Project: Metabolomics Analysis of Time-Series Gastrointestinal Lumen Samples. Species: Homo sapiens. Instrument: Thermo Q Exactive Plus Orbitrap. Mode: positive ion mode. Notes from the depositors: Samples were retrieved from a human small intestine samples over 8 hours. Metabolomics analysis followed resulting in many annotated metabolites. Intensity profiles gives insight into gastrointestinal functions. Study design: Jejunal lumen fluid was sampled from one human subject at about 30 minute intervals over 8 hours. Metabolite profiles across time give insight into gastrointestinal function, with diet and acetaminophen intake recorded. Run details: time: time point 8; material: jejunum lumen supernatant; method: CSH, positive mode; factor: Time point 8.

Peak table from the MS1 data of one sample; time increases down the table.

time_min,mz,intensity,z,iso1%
1.35,356.2807,1.1e6,1,27
1.35,444.3336,5.9e5,1,29
1.35,384.3123,5.2e5,1,22
1.35,372.3486,3.9e5,1,24
1.35,454.2943,3.5e5,1,19
1.35,428.3388,3.1e5,1,26
1.35,394.3307,2.8e5,1,23
1.35,616.3482,2.5e5,1,35
1.35,125.9867,2.2e5,-,-
1.35,488.3602,2.1e5,1,37
1.35,188.0554,1.8e5,-,-
1.35,417.4065,1.7e5,1,33
1.35,361.2362,1.7e5,-,-
1.36,187.0624,2.7e5,-,-
1.37,288.9232,4.6e5,-,-
1.37,226.9521,2.4e5,-,-
1.37,278.8943,1.7e5,-,-
1.39,198.1776,2.2e5,-,-
1.40,534.3655,7.9e5,1,30
1.40,395.2783,7.5e5,-,-
1.40,539.3210,7.3e5,-,-
1.40,418.3542,7.1e5,-,-
1.40,205.1959,5.0e5,1,17
1.40,342.3018,3.0e5,-,-
1.40,568.3398,1.8e5,-,-
1.41,214.1471,5.1e5,1,11
1.41,263.2380,1.8e5,-,-
1.42,586.3123,7.9e5,-,-
1.42,355.2854,7.4e5,-,-
1.42,580.2938,5.8e5,-,-
1.42,799.9838,3.1e5,2,97
1.42,471.3799,3.0e5,-,-
1.42,698.4349,8.7e5,-,-
1.42,599.4423,5.6e5,-,-
1.42,1044.6421,4.1e5,2,126
1.42,1016.6676,4.0e5,-,-
1.42,540.3799,3.1e5,-,-
1.42,554.3965,2.9e5,-,-
1.43,1029.6276,2.9e5,-,-
1.44,184.0740,1.3e6,-,-
1.44,762.9822,1.2e6,2,99
1.44,1010.6500,1.0e6,2,91
1.44,1002.6650,7.2e5,2,91
1.44,1509.4925,7.1e5,-,-
1.44,124.5843,6.1e5,-,-
1.44,439.3659,5.6e5,-,-
1.44,1047.6513,4.8e5,1,42
1.44,124.5870,4.0e5,-,-
1.44,247.9147,3.7e5,-,-
1.44,129.5784,2.6e5,-,-
1.44,231.1104,2.0e5,-,-
1.44,129.5812,1.9e5,-,-
1.45,499.4050,1.2e6,-,-
1.45,1017.6927,1.1e6,1,43
1.45,1258.3161,8.8e5,2,144
1.45,497.1501,8.0e5,-,-
1.45,1018.6367,7.3e5,1,76
1.45,125.0002,3.1e5,-,-
1.45,478.3307,1.4e6,-,-
1.46,304.1788,8.6e5,-,-
1.46,796.9760,4.4e5,-,-
1.47,142.0043,3.0e5,-,-
1.48,586.3122,9.0e5,-,-
1.48,544.3399,5.1e5,1,43
1.48,214.0343,5.0e5,-,-
1.48,949.6301,3.7e5,-,-
1.48,534.2978,1.1e6,1,22
1.48,418.3543,6.0e5,1,18
1.48,814.5603,3.7e5,-,-
1.48,195.1236,3.3e5,-,-
1.48,390.3228,2.6e5,-,-
1.49,183.1387,8.5e5,-,-
1.49,251.2380,5.8e5,-,-
1.49,554.3956,2.1e5,-,-
1.49,373.2963,1.8e5,-,-
1.49,508.3418,1.8e5,-,-
1.49,642.3641,1.7e5,-,-
1.50,395.2787,6.0e5,1,27
1.50,480.3102,2.7e5,-,-
1.50,510.2768,2.4e5,-,-
1.50,587.3157,2.0e5,-,-
1.50,302.3067,1.8e5,-,-
1.51,319.2257,9.1e5,1,21
1.51,398.3643,1.8e5,-,-
1.52,135.1020,7.5e5,-,-
1.52,539.3214,3.8e5,1,19
1.52,534.3659,3.5e5,1,41
1.52,384.3488,1.9e5,-,-
1.53,214.1461,4.2e5,-,-
1.55,601.3372,4.7e5,1,40
1.55,583.3267,4.3e5,1,38
1.55,220.9353,2.7e5,-,-
1.55,623.3196,1.7e5,-,-
1.56,375.3232,9.7e5,1,22
1.56,135.1021,5.9e5,1,13
1.56,698.4349,2.8e5,1,31
1.57,352.2472,1.7e5,-,-
1.58,332.3324,8.7e5,1,24
1.58,703.3902,1.9e5,-,-
1.59,560.3131,5.2e5,1,28
1.59,144.9827,3.0e5,-,-
1.59,602.2981,2.0e5,-,-
1.59,1039.6741,2.0e5,1,51
1.59,580.4112,1.8e5,-,-
1.60,1065.6911,1.2e6,1,51
1.60,130.5868,1.0e6,-,-
1.60,612.3271,8.2e5,1,23
1.60,130.5899,6.9e5,-,-
1.60,634.4547,4.9e5,1,36
1.60,214.1483,4.7e5,-,-
1.60,130.8376,3.1e5,-,-
1.60,522.5763,2.6e5,-,-
1.60,606.3113,2.4e5,1,40
1.60,130.8407,1.8e5,-,-
1.60,380.2599,1.8e5,-,-
1.60,214.1130,1.7e5,-,-
1.62,400.3452,1.3e6,1,31
1.63,590.4286,1.5e6,1,39
1.63,139.1235,5.3e5,-,-
1.63,384.3123,5.2e5,1,13
1.63,507.3311,2.6e5,-,-
1.63,396.3489,2.5e5,-,-
1.63,340.2860,2.2e5,-,-
1.63,428.3385,2.1e5,-,-
1.63,542.4439,1.9e5,-,-
1.63,354.2741,1.2e6,-,-
1.63,758.5779,1.0e6,1,43
1.63,426.3592,9.8e5,1,29
1.63,121.0653,9.8e5,1,9
1.63,454.3909,9.7e5,1,32
1.63,498.4173,9.6e5,1,29
1.63,526.3160,7.8e5,1,38
1.63,183.1023,7.8e5,-,-
1.63,530.4077,7.1e5,1,34
1.63,470.3857,7.0e5,1,42
1.63,463.3047,6.1e5,-,-
1.63,261.2224,5.2e5,-,-
1.63,528.4275,4.7e5,-,-
1.63,214.0357,4.1e5,-,-
1.63,548.3732,4.0e5,1,22
1.63,410.3647,3.8e5,-,-
1.63,335.2592,3.6e5,-,-
1.63,734.5044,3.3e5,-,-
1.63,730.5458,3.1e5,-,-
1.63,291.2332,2.3e5,-,-
1.63,524.2746,2.1e5,-,-
1.63,304.1773,1.8e5,-,-
1.63,382.3334,1.7e5,-,-
1.64,735.5009,1.2e6,1,41
1.64,271.1551,9.0e5,-,-
1.64,441.3225,8.7e5,1,39
1.64,505.2105,4.4e5,1,17
1.64,165.0917,4.2e5,-,-
1.65,437.2226,3.7e5,1,34
1.65,757.5811,2.0e5,-,-
1.65,443.2402,1.8e5,-,-
1.66,427.2681,9.7e5,1,29
1.66,450.3440,6.9e5,1,26
1.66,229.1444,4.1e5,-,-
1.66,573.1983,2.0e5,-,-
1.66,355.2763,1.8e5,-,-
1.66,422.3124,4.2e5,-,-
1.66,480.3449,3.4e5,-,-
1.66,269.1371,2.0e5,-,-
1.66,242.1218,2.0e5,-,-
1.66,125.9867,1.7e5,-,-
1.66,188.0553,1.7e5,-,-
1.68,399.2522,2.8e5,1,18
1.69,375.3230,9.6e5,1,23
1.69,449.3002,9.1e5,1,29
1.69,427.3180,4.2e5,1,22
1.69,472.3768,3.4e5,-,-
1.69,198.1775,2.5e5,-,-
1.70,352.2472,2.1e5,-,-
1.71,438.2995,8.3e5,1,24
1.71,214.0315,5.0e5,-,-
1.71,214.1507,3.8e5,-,-
1.72,135.1020,6.5e5,-,-
1.72,482.3625,3.1e5,1,27
1.74,758.5776,1.2e6,1,51
1.74,427.2682,1.1e6,1,25
1.74,261.2224,1.1e6,1,25
1.74,735.5012,8.2e5,1,48
1.74,422.3127,6.9e5,1,20
1.74,450.3442,6.4e5,1,25
1.74,730.5455,4.9e5,1,31
1.74,505.2103,4.8e5,1,27
1.74,757.4834,4.3e5,1,39
1.74,284.3324,4.1e5,1,23
1.74,437.2228,4.1e5,1,32
1.74,335.2592,2.9e5,-,-
1.74,142.0043,2.8e5,-,-
1.74,293.2488,2.2e5,-,-
1.74,757.5837,2.2e5,-,-
1.74,536.3521,2.2e5,1,18
1.74,734.5040,2.0e5,-,-
1.74,243.2117,1.7e5,-,-
1.75,443.2399,5.5e5,1,29
1.75,573.1984,2.1e5,-,-
1.75,135.1021,5.9e5,1,10
